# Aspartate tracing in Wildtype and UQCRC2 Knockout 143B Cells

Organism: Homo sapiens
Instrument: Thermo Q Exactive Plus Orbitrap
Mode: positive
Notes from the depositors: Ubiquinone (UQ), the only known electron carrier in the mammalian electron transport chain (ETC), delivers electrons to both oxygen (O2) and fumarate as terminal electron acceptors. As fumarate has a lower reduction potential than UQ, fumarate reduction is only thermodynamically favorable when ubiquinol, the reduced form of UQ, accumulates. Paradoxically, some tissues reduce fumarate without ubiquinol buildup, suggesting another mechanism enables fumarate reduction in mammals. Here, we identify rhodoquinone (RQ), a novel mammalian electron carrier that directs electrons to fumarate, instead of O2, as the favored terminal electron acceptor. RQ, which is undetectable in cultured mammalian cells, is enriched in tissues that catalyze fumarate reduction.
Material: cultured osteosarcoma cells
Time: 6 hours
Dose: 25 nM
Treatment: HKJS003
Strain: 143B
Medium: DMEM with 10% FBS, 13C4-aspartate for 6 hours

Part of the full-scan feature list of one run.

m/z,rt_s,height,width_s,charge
321.111,336,8.5e4,28,-
143.154,336,7.1e4,20,-
150.091,336,6.8e4,64,-
152.057,336,6.6e4,13,-
132.085,336,6.0e4,35,-
271.226,336,5.0e4,45,-
611.183,336,3.2e4,12,-
132.108,338,2.2e5,12,-
202.071,338,1.7e5,16,-
86.099,338,1.5e5,30,-
257.053,338,1.5e5,16,-
132.110,338,8.6e4,29,-
86.088,338,5.4e4,12,-
198.087,338,4.9e4,13,-
130.086,339,2.4e5,20,-
319.116,339,1.6e5,32,-
106.086,339,1.3e5,22,-
115.075,339,6.4e4,16,-
210.079,339,5.3e4,35,-
131.053,339,5.2e4,33,-
82.066,339,3.8e4,14,-
185.110,340,2.5e5,13,-
229.170,340,2.3e5,12,-
261.087,340,2.1e5,14,-
502.409,340,1.9e5,36,-
102.055,340,1.8e5,6,-
201.087,340,1.3e5,22,-
414.208,340,1.0e5,9,-
170.154,340,7.3e4,36,-
352.305,340,4.7e4,46,-
391.283,340,4.3e4,14,-
173.092,340,3.9e4,12,-
198.149,340,3.3e4,13,-
118.082,342,2.2e5,16,-
277.061,342,1.5e5,14,-
87.094,342,1.1e5,19,-
514.311,342,1.0e5,16,-
147.113,342,8.9e4,17,-
298.154,342,8.5e4,16,-
177.134,342,7.1e4,14,-
284.170,342,7.0e4,259,-
222.116,342,6.9e4,62,-
151.056,342,6.8e4,20,-
119.092,342,4.9e4,14,-
732.551,342,4.3e4,16,-
758.219,342,4.1e4,29,-
195.088,342,3.6e4,16,-
118.045,342,3.6e4,12,-
118.091,343,2.6e5,14,-
86.100,343,2.3e5,16,-
118.090,343,1.9e5,19,-
80.050,343,1.5e5,45,-
137.046,343,1.4e5,14,-
79.042,343,1.3e5,23,-
118.081,343,8.2e4,16,-
132.117,343,6.8e4,17,-
86.105,343,6.7e4,12,-
337.072,343,6.5e4,12,-
212.127,343,5.5e4,16,-
219.079,343,5.4e4,20,-
161.110,343,5.1e4,58,-
472.175,343,4.8e4,7,-
81.017,343,4.8e4,60,-
174.124,343,4.2e4,12,-
156.077,343,3.8e4,49,-
150.051,345,9.4e4,9,-
432.164,345,6.7e4,7,-
181.059,345,4.0e4,12,-
195.138,345,3.9e4,83,-
137.025,345,2.9e4,13,-
212.086,346,2.3e5,83,-
248.149,346,1.6e5,13,-
119.083,346,1.3e5,14,-
174.014,346,1.2e5,16,-
150.054,346,1.2e5,19,-
355.028,346,7.4e4,14,-
86.006,346,6.9e4,252,-
417.065,346,6.7e4,19,-
121.028,346,3.9e4,65,-
385.101,348,5.4e4,20,-
206.139,348,4.8e4,73,-
267.108,348,4.7e4,14,-
172.156,348,4.1e4,39,-
122.096,348,3.4e4,33,-
249.184,348,3.3e4,10,-
216.122,348,3.0e4,12,-
87.027,349,2.5e5,16,-
151.058,349,1.3e5,14,-
127.073,349,7.5e4,23,-
176.143,349,5.7e4,345,-
312.362,349,5.2e4,25,-
377.010,349,4.5e4,9,-
280.138,349,4.1e4,22,-
198.112,349,3.5e4,14,-
115.054,351,6.3e4,41,-
383.114,351,5.8e4,9,-
105.037,351,5.4e4,16,-
134.117,351,4.7e4,48,-
176.093,351,4.4e4,22,-
544.456,351,4.0e4,126,-
